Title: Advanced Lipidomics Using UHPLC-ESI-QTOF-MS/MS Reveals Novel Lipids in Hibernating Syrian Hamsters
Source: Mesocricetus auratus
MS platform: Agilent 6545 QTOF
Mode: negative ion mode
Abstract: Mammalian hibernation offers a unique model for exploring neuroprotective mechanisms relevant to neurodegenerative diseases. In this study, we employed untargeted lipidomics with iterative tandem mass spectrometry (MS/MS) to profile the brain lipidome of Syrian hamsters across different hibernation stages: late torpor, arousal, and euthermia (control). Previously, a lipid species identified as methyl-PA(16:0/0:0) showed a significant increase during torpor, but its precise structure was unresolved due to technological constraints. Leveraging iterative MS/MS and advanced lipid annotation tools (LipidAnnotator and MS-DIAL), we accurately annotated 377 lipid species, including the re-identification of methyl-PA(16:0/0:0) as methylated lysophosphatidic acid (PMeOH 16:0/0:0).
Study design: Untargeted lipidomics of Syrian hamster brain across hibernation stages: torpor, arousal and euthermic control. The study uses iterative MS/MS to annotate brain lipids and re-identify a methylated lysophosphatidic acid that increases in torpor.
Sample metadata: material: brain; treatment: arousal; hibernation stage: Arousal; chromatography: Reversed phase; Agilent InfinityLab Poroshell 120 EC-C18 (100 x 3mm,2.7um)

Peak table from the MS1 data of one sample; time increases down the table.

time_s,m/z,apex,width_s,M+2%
474,117.018,1.1e3,3,-
475,815.541,8.9e2,7,-
475,582.509,1.4e3,7,-
476,819.582,9.0e2,10,-
476,857.452,7.3e2,12,-
476,814.538,2.0e3,7,-
477,948.593,4.7e3,9,-
477,1030.596,2.1e3,11,-
477,1112.598,1.0e3,10,-
477,638.265,9.8e2,8,-
477,981.583,1.7e3,11,-
477,1062.583,1.4e3,12,-
477,823.493,1.2e3,7,-
477,797.521,9.7e2,10,-
477,858.458,7.2e2,9,-
477,920.559,7.0e2,11,-
478,984.516,2.3e3,9,26
478,869.598,1.0e3,9,-
478,796.466,8.5e2,8,-
478,753.467,7.5e2,10,-
478,846.505,1.9e3,8,-
478,1066.519,1.5e3,7,-
478,556.263,1.1e3,5,-
478,878.511,8.9e2,11,-
479,892.587,7.4e2,9,-
479,792.549,7.0e2,9,-
479,616.283,7.0e2,9,-
479,836.485,6.9e2,8,-
479,741.516,1.7e3,8,-
479,884.466,7.8e2,5,-
480,795.529,3.8e3,7,-
480,796.521,2.2e3,10,-
480,807.553,1.2e3,7,-
480,720.267,7.1e2,7,-
480,1148.520,7.0e2,8,-
481,668.517,8.1e2,22,-
481,303.232,7.3e2,26,-
482,775.602,8.9e2,9,-
483,158.938,1.1e3,24,-
483,237.081,7.1e2,88,-
484,876.586,4.9e3,7,25
484,188.961,7.4e2,11,-
485,916.581,7.3e2,7,-
487,778.559,1.8e3,8,-
487,313.237,8.4e2,10,-
489,828.288,7.6e2,12,-
490,1010.531,3.5e3,10,-
490,872.520,2.3e3,10,-
490,1174.534,8.9e2,9,-
490,931.505,7.0e2,8,-
490,1216.524,6.9e2,11,-
490,582.278,1.2e3,9,-
491,664.281,1.9e3,10,-
491,886.517,9.1e2,9,-
491,481.425,2.7e3,34,-
491,1011.535,2.0e3,9,-
491,1092.533,2.0e3,10,24
491,849.508,1.5e3,9,-
491,713.511,1.3e3,8,-
491,954.523,1.0e3,9,-
491,910.483,8.8e2,10,-
491,911.483,8.3e2,5,-
491,724.301,8.0e2,11,-
492,842.590,4.2e3,11,21
492,667.514,1.4e3,36,-
492,862.501,8.9e2,9,-
492,821.544,4.3e3,10,21
492,167.975,1.5e3,46,-
492,737.511,1.5e3,7,-
492,757.537,1.3e3,8,-
492,746.284,1.1e3,11,-
492,796.510,9.6e2,10,-
492,968.521,7.8e2,9,-
492,394.317,7.8e2,11,-
492,925.596,7.4e2,12,-
493,482.428,1.1e3,29,-
493,642.299,9.7e2,10,-
493,1036.526,8.3e2,10,-
493,850.506,8.0e2,9,-
493,517.297,1.5e3,49,-
493,814.539,9.5e2,12,-
493,868.507,9.1e2,8,-
493,1012.537,7.0e2,10,-
494,132.922,1.0e3,57,-
494,776.523,9.7e2,8,-
494,113.023,7.4e2,27,-
495,761.539,1.0e3,10,-
496,126.058,7.3e2,19,-
496,608.525,2.9e3,7,-
496,347.010,2.3e3,61,-
496,160.934,8.2e2,27,-
496,139.023,7.8e2,6,-
497,611.500,9.5e2,7,-
498,228.937,1.3e3,12,-
498,1006.008,1.2e3,64,-
498,609.528,1.1e3,9,-
498,178.944,7.7e2,19,-
498,387.025,3.1e3,62,-
498,511.016,1.9e3,60,-
498,593.019,1.5e3,46,-
499,183.004,9.4e2,20,-
499,345.014,9.3e2,25,-
499,551.011,8.7e2,22,-
499,439.320,8.2e2,23,-
499,168.835,7.6e2,13,-
500,837.548,2.3e3,9,-
500,888.568,8.5e2,7,-
500,200.891,7.3e2,9,-
501,469.026,2.1e3,60,-
501,182.970,9.8e2,16,-
501,847.557,9.6e2,4,-
501,170.832,9.6e2,14,-
501,172.830,8.2e2,12,-
501,188.960,7.9e2,10,-
501,147.004,1.6e3,68,-
501,838.552,1.2e3,8,-
501,429.013,1.2e3,51,-
501,265.007,7.2e2,16,-
502,146.968,1.3e3,17,-
502,143.991,1.3e3,10,-
502,848.544,7.4e2,10,-
502,887.569,1.7e3,5,-
502,306.995,7.4e2,34,-
503,804.575,5.2e3,9,15
503,180.939,9.4e2,33,-
503,675.021,8.7e2,36,-
504,823.529,1.0e3,12,-
504,352.998,8.7e2,49,-
504,551.009,8.2e2,4,-
504,878.601,4.1e3,8,-
504,102.965,1.5e3,53,-
504,427.017,8.5e2,32,-
505,509.375,9.6e2,11,-
505,913.580,9.4e2,7,-
505,904.527,9.3e2,9,-
505,822.526,1.9e3,11,-
506,860.591,2.0e3,7,-
506,880.605,9.7e2,7,-
506,522.276,8.1e2,38,-
506,199.097,7.0e2,20,-
506,470.277,2.9e3,72,-
506,789.526,6.9e2,11,-
507,768.554,1.3e3,10,-
507,942.005,9.9e2,53,-
508,704.273,1.2e3,10,-
508,102.974,1.0e3,25,-
508,950.509,8.9e2,8,-
508,844.491,8.5e2,8,-
508,786.275,8.3e2,10,-
508,831.495,1.4e3,9,-
508,682.291,1.2e3,8,-
508,792.552,1.1e3,7,-
508,936.514,9.4e2,9,-
508,868.506,8.7e2,9,-
508,1157.527,6.9e2,9,-
509,1074.523,2.0e3,9,-
509,804.471,9.4e2,8,54
509,764.294,8.9e2,9,-
509,518.296,8.3e2,19,-
509,892.471,7.9e2,8,-
509,1198.514,7.3e2,10,-
509,949.596,7.2e2,14,-
509,992.520,3.6e3,9,20
509,854.510,2.3e3,9,-
509,622.270,1.6e3,8,-
509,925.597,9.1e2,11,-
510,842.590,5.1e3,10,16
510,866.590,3.9e3,14,-
510,787.551,1.9e3,9,-
510,540.267,1.1e3,9,-
510,853.513,8.0e2,8,-
510,911.521,3.9e3,9,-
510,790.537,1.2e3,27,-
510,482.298,1.1e3,38,-
510,948.593,9.8e2,14,-
510,1156.525,8.0e2,10,-
511,600.288,1.4e3,8,-
511,924.593,1.2e3,12,-
511,516.301,8.5e2,14,-
512,776.522,2.7e3,8,-
512,715.972,1.7e3,83,-
513,582.368,1.0e3,39,-
514,116.972,9.7e2,17,-
514,858.524,1.6e3,19,-
514,777.526,1.2e3,8,-
515,888.634,9.5e2,4,-
515,176.948,9.7e2,75,-
515,752.524,8.3e2,11,-
516,945.566,8.2e2,11,-
517,836.543,3.8e3,19,-
517,859.528,9.3e2,12,-
517,940.527,9.3e2,24,-
517,134.894,7.3e2,23,-
518,776.579,1.1e3,11,-
519,672.496,9.1e2,10,-
519,870.507,9.0e2,12,-
519,173.081,7.2e2,47,-
520,854.589,1.6e3,12,-
520,976.524,8.1e2,12,-
520,471.333,1.5e3,251,-
521,471.279,1.3e3,53,-
521,881.528,1.1e3,11,-
521,830.488,8.4e2,12,-
521,893.608,7.3e2,18,-
521,1018.536,3.0e3,11,-
521,1100.539,1.7e3,11,-
521,938.537,1.5e3,9,-
521,857.513,1.4e3,11,-
521,708.307,1.1e3,12,-
521,962.527,9.7e2,11,-
521,790.310,9.1e2,9,-
521,855.591,8.5e2,9,-
522,648.286,1.7e3,10,-
522,812.291,8.3e2,11,-
522,566.283,1.3e3,10,-
522,626.304,1.3e3,11,-
522,889.581,9.5e2,11,-
522,894.522,9.1e2,12,-
522,1182.540,8.1e2,11,-
522,918.488,7.8e2,9,-
523,937.537,3.5e3,11,-
523,880.525,2.0e3,11,-
523,1019.539,1.9e3,10,-
523,1044.530,7.0e2,11,-
523,468.281,3.8e3,31,-
523,730.289,1.1e3,11,-
523,876.519,8.3e2,11,-
523,816.548,7.1e2,8,-
524,902.565,3.6e3,7,27
524,824.585,2.4e3,7,-
524,885.610,2.1e3,8,-
524,874.534,2.1e3,6,-
524,171.065,1.7e3,60,-
524,813.569,1.3e3,10,-
524,1101.542,1.0e3,11,-
524,1516.116,9.5e2,6,-
524,840.556,9.0e2,11,-
524,808.592,5.3e3,6,15
524,827.601,2.9e3,7,-
524,788.586,2.8e3,6,18
524,822.517,1.2e3,8,87
524,681.530,1.1e3,48,-
524,768.579,9.8e2,7,-
525,988.591,1.6e3,9,-
525,741.526,1.3e3,11,-
525,906.590,1.3e3,8,-
525,826.549,9.3e2,8,-
525,1020.774,8.2e2,6,-
525,787.588,7.0e2,8,-
525,884.607,4.3e3,9,-
525,116.928,2.2e3,60,-
525,745.592,1.3e3,8,-
525,928.528,8.3e2,9,-
525,870.645,7.0e2,8,-
526,966.610,2.0e3,9,-
526,521.274,1.7e3,78,-
526,187.096,1.4e3,42,-
526,443.258,1.1e3,57,-
526,119.923,2.0e3,58,-
526,904.618,1.3e3,12,-
527,862.607,4.3e3,8,20
527,102.973,8.1e2,21,-
527,846.524,1.3e3,11,-
528,765.525,3.3e3,8,-
528,358.250,7.1e2,27,-
528,850.593,7.4e2,12,-
530,830.520,1.9e3,14,-
531,102.931,1.1e3,4,-
531,455.277,9.9e2,78,-
532,101.966,1.9e3,22,-
532,158.974,1.3e3,15,-
533,941.003,4.7e3,103,-
533,616.429,1.0e3,7,-
533,130.943,8.6e2,9,-
533,101.933,2.3e3,63,-
533,1050.523,1.7e3,7,-
533,820.775,8.1e2,8,-
534,886.517,5.3e3,8,18
534,240.060,4.6e3,10,-
534,696.486,1.1e3,8,-
534,618.429,1.1e3,8,-
534,167.037,9.2e2,9,-
534,1091.240,2.6e3,8,58
534,780.515,1.4e3,10,-
534,728.522,1.0e3,10,-
534,669.458,8.5e2,11,-
534,682.291,8.0e2,7,-
534,792.744,7.9e2,8,-
534,226.163,7.7e2,35,-
534,826.594,7.1e2,10,-
535,149.009,3.8e3,10,-
535,297.046,3.6e3,7,17
535,968.520,2.4e3,7,25
535,1089.241,2.1e3,8,-
535,622.271,1.4e3,8,-
535,704.273,9.7e2,7,-
535,540.267,1.2e3,7,-
535,1132.526,8.4e2,8,-
536,621.523,2.0e3,10,-
536,668.455,9.8e2,8,-
536,912.520,8.9e2,12,-
536,807.497,8.7e2,8,-
536,831.516,8.5e2,6,-
536,700.516,8.1e2,12,-
536,241.056,3.4e3,10,-
536,623.522,2.8e3,9,-
536,600.289,1.1e3,7,-
536,994.517,7.5e2,9,-
537,752.522,3.0e3,9,-
537,468.281,2.6e3,4,-
537,166.041,1.3e3,11,-
539,979.611,7.7e2,7,-
539,766.538,2.6e3,11,-
539,893.596,1.8e3,7,25
539,1117.623,1.7e3,6,-
539,811.592,1.2e3,7,-
539,1057.601,6.9e2,7,-
540,726.506,1.1e3,8,-
540,891.604,8.8e2,9,-
540,644.501,8.2e2,6,-
540,790.538,5.4e3,11,-
540,1035.620,3.0e3,8,25
540,815.606,2.6e3,8,17
540,897.608,1.2e3,8,-
541,495.441,1.1e3,27,-
541,814.607,8.8e2,8,-
541,842.590,1.5e3,11,-
541,747.520,1.4e3,8,-
541,765.567,1.2e3,8,-
541,872.539,1.1e3,10,-
541,975.599,1.0e3,8,-
542,775.547,4.2e3,10,13
542,890.600,1.5e3,9,-
542,767.544,1.3e3,12,-
542,624.504,8.1e2,6,-
542,774.543,4.5e3,10,-
543,1523.171,7.9e2,7,-
544,819.575,1.7e3,8,-
544,769.535,7.1e2,11,-
545,850.534,9.6e2,12,-
545,915.456,9.0e2,13,-
545,127.076,8.7e2,25,-
545,730.471,8.0e2,11,-
545,1609.141,7.3e2,7,-
546,1038.584,4.3e3,12,-
546,818.571,3.5e3,8,-
546,768.533,1.7e3,12,-
546,1527.138,1.4e3,8,19
546,896.560,1.4e3,13,-
546,811.471,8.5e2,12,-
546,833.453,1.7e3,12,-
546,1120.586,1.7e3,13,-
546,1565.093,9.5e2,8,-
546,102.974,7.5e2,10,-
547,729.468,2.0e3,11,-
547,877.585,1.2e3,10,-
547,1608.138,8.3e2,6,-
547,890.554,7.3e2,13,-
547,1526.135,1.4e3,7,-
547,897.564,9.3e2,13,-
548,833.520,1.3e3,11,-
548,877.553,1.2e3,10,-
548,817.572,8.9e2,12,-
548,796.583,7.3e2,11,-
548,1482.088,2.1e3,8,50
548,862.521,9.4e2,6,-
548,978.563,8.6e2,12,-
548,770.529,8.2e2,12,-
549,839.562,2.1e3,14,-
549,1564.089,1.1e3,8,-
549,868.606,5.1e3,13,19
549,856.527,2.7e3,12,-
549,833.509,1.4e3,11,-
549,950.609,1.2e3,15,-
549,752.539,8.2e2,10,-
549,1498.061,8.1e2,8,-
550,938.530,1.1e3,14,28
550,639.566,1.1e3,20,-
550,806.488,8.7e2,12,-
550,855.528,7.9e2,11,-
550,838.559,3.7e3,15,-
550,994.536,3.1e3,11,-
550,768.598,2.8e3,9,-
550,648.286,1.7e3,10,-
550,1040.589,9.0e2,12,-
550,1020.534,8.8e2,12,-
551,857.531,1.4e3,11,-
551,1077.543,8.7e2,10,-
551,828.619,7.7e2,9,-
551,888.622,1.3e3,9,29
551,1499.064,8.3e2,8,-
552,995.540,1.8e3,10,-
552,566.283,1.5e3,10,-
552,860.541,1.2e3,14,-
552,626.304,1.2e3,9,-
552,831.591,1.1e3,9,-
552,804.574,9.8e2,7,-
552,833.534,9.1e2,7,-
552,708.307,8.7e2,10,-
552,1076.539,1.5e3,11,-
